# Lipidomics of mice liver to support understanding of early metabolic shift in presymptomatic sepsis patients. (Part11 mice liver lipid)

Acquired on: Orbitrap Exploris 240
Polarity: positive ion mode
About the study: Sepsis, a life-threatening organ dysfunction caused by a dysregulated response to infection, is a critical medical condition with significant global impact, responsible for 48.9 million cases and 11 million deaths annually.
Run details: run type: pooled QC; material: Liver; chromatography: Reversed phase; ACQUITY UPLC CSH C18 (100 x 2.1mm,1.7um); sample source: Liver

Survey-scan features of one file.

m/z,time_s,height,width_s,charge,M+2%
781.062,565,6.6e5,6,2,-
818.639,565,6.2e5,13,-,-
1135.197,565,4.5e5,15,-,-
994.526,565,3.6e5,5,-,-
846.542,565,3.5e5,9,-,-
850.556,566,2.0e6,12,1,-
772.074,566,1.5e6,7,1,-
730.539,566,1.4e6,10,-,-
1185.351,566,1.0e6,8,-,-
1447.072,566,6.9e5,8,1,-
984.240,566,6.6e5,15,-,-
1152.866,566,4.9e5,5,-,-
919.556,566,4.8e5,7,-,-
822.597,566,3.9e5,8,-,-
1104.171,566,3.8e6,10,1,100
783.067,566,2.3e6,9,-,-
399.770,566,1.1e6,10,2,-
1162.233,566,1.0e6,12,-,-
1159.348,566,6.8e5,6,2,-
762.681,566,6.5e5,6,-,-
814.053,566,6.2e5,12,2,-
1151.364,566,5.2e5,4,2,-
829.557,566,4.9e5,10,1,-
804.622,566,3.8e5,6,-,-
1163.862,566,3.7e5,5,-,-
798.599,567,2.0e6,8,1,17
779.559,567,1.8e6,9,2,-
833.672,567,1.1e6,7,1,-
912.526,567,1.1e6,14,1,-
203.081,567,7.2e5,11,-,-
908.241,567,6.0e5,12,-,-
805.161,567,4.8e5,12,-,-
1110.166,567,3.9e5,8,-,-
816.566,567,3.2e5,12,-,-
844.536,568,2.2e6,12,1,-
771.577,568,1.9e6,5,1,-
1185.856,568,1.3e6,8,1,-
867.542,568,7.5e5,10,-,-
1162.355,568,7.4e5,6,2,-
917.551,568,7.1e5,10,1,-
1074.287,568,6.3e5,10,1,78
909.232,568,6.1e5,11,-,-
732.546,568,4.7e5,11,-,-
892.293,568,4.1e5,22,-,-
828.553,568,4.0e5,8,-,-
865.267,568,2.0e6,9,1,45
765.599,568,6.8e5,10,-,-
1193.844,568,6.3e5,8,2,-
784.071,568,5.5e5,5,-,-
866.526,568,4.6e5,5,-,-
429.089,568,4.1e5,10,-,-
834.511,568,4.0e5,16,-,-
902.516,568,3.8e5,16,-,-
783.619,568,3.5e5,5,-,-
892.214,569,2.6e6,12,1,-
760.467,569,1.7e6,10,1,-
986.235,569,7.4e5,7,1,-
950.178,569,5.4e5,8,-,-
1160.853,569,4.1e5,8,-,-
833.295,569,3.9e5,9,-,-
819.638,569,3.9e5,10,-,-
874.343,570,3.2e6,10,1,63
860.328,570,2.2e6,9,1,71
802.162,570,2.1e6,10,-,-
819.381,570,1.6e6,8,-,-
813.551,570,8.6e5,10,-,-
731.542,570,7.6e5,8,-,-
820.584,570,7.0e5,9,-,-
880.533,570,6.5e5,12,1,-
268.978,570,5.6e5,6,-,-
920.201,570,5.2e5,8,-,-
783.638,570,4.9e5,11,-,-
503.107,570,4.8e5,8,-,-
842.527,570,4.4e5,12,-,-
204.823,570,4.2e5,7,-,-
784.639,570,4.1e5,11,-,-
526.432,570,3.1e5,44,-,-
204.817,570,3.1e5,7,-,-
741.194,570,2.8e6,8,1,55
864.266,570,2.5e6,8,-,-
299.062,570,1.2e6,10,1,-
819.359,570,1.2e6,8,-,-
355.070,570,8.6e5,8,-,-
359.028,570,7.6e5,8,1,-
847.545,570,5.4e5,13,-,-
204.573,570,4.8e5,10,-,-
844.293,570,4.7e5,8,-,-
893.300,570,4.5e5,11,-,-
803.255,570,3.6e5,5,-,-
274.274,570,3.3e5,15,-,-
982.311,571,3.2e6,11,1,-
891.211,571,3.1e6,13,-,-
819.178,571,1.9e6,9,1,47
819.198,571,1.5e6,7,-,-
947.180,571,1.1e6,10,1,-
839.210,571,8.0e5,10,1,-
910.226,571,7.0e5,11,1,64
372.101,571,4.9e5,4,-,-
763.549,571,4.8e5,6,-,-
790.557,571,4.2e5,6,-,-
468.389,571,3.5e5,10,-,-
204.567,571,3.3e5,8,-,-
801.161,572,2.5e6,11,-,-
915.117,572,9.8e5,9,-,-
845.292,572,8.9e5,11,-,-
863.324,572,7.4e5,10,-,-
832.292,572,5.3e5,8,-,-
445.120,572,3.5e5,12,-,-
803.162,572,1.5e6,12,1,-
932.203,572,9.8e5,9,1,62
985.237,572,6.8e5,15,-,-
901.184,572,4.4e5,6,-,-
968.294,573,1.6e6,10,1,80
916.117,573,1.1e6,9,1,52
949.180,573,8.7e5,11,-,-
841.207,573,5.7e5,11,-,-
859.306,573,5.2e5,10,-,-
745.192,573,4.7e5,4,-,-
875.181,573,3.9e5,7,-,-
519.140,573,3.5e5,6,-,-
984.311,573,2.7e6,10,1,30
1045.204,573,2.1e6,14,-,-
1003.263,573,1.4e6,13,-,-
952.249,573,1.2e6,5,1,-
931.199,573,9.3e5,11,-,-
1028.298,573,5.1e5,5,-,-
1103.265,573,4.8e5,7,-,-
921.202,573,4.7e5,7,-,-
1059.328,573,3.9e5,8,-,-
967.229,573,3.4e5,6,-,-
922.217,574,5.0e6,7,1,74
1029.171,574,8.4e5,21,1,81
1046.204,575,2.4e6,12,1,-
936.235,575,1.4e6,10,-,-
938.232,575,1.1e6,10,1,36
1029.299,575,5.8e5,5,1,-
1100.267,575,6.7e5,10,1,99
1056.330,575,4.9e5,9,-,-
1058.328,575,4.4e5,7,-,-
1104.255,575,3.6e5,3,-,-
1000.268,576,2.7e6,10,1,86
936.304,576,1.0e6,9,1,82
1004.257,576,8.3e5,18,-,-
1073.231,576,4.6e5,8,-,-
1028.172,577,9.6e5,20,-,-
611.608,577,2.0e6,8,1,15
371.241,577,4.9e5,11,-,-
1086.239,577,3.3e5,4,-,-
576.475,578,2.2e6,7,1,16
1098.012,578,1.3e6,5,1,-
1072.231,578,4.8e5,8,-,-
1057.330,578,4.3e5,10,-,-
807.572,579,6.6e5,10,-,-
891.547,579,3.1e5,3,-,-
597.593,579,4.2e5,5,-,-
768.554,580,1.7e6,8,-,-
1132.200,580,7.9e5,10,1,-
1370.095,581,1.5e6,7,1,56
810.757,581,1.1e6,9,-,-
629.195,581,3.6e5,3,-,-
894.556,581,1.6e6,13,1,-
202.898,581,4.4e5,10,-,-
815.537,582,2.6e6,10,1,-
830.503,582,1.4e6,11,-,-
424.778,582,8.7e5,11,2,-
865.641,582,8.0e5,10,1,-
769.556,582,7.4e5,12,-,-
1261.878,582,5.5e5,10,-,-
794.598,582,5.2e5,8,-,-
850.563,583,1.8e6,12,-,-
821.593,583,1.6e6,8,2,-
821.049,583,1.0e6,9,-,-
806.571,583,7.8e5,7,-,-
1225.347,583,7.1e5,6,2,-
202.904,583,6.1e5,9,-,-
1234.869,583,5.5e5,9,2,-
632.524,583,5.0e5,8,-,-
389.397,583,3.7e5,53,-,-
1104.170,583,4.7e6,10,-,-
202.653,583,1.1e6,10,-,-
770.606,583,5.9e5,7,-,-
864.072,583,4.9e5,9,-,-
1228.852,583,4.8e5,8,-,-
954.300,583,4.7e5,8,-,-
890.538,583,4.5e5,12,-,-
227.450,583,4.4e5,27,-,-
825.557,583,4.2e5,12,-,-
203.086,584,1.6e6,12,-,-
829.575,584,1.4e6,5,2,-
1226.883,584,1.1e6,5,2,-
1237.880,584,6.2e5,7,-,-
360.363,584,5.9e5,106,-,-
202.647,584,5.8e5,9,-,-
702.213,584,5.5e5,42,-,-
967.566,584,5.1e5,14,-,-
823.097,584,5.0e5,10,-,-
832.045,584,4.4e5,5,-,-
833.639,584,4.2e5,8,-,-
833.087,585,1.7e6,9,1,-
820.550,585,1.2e6,8,-,-
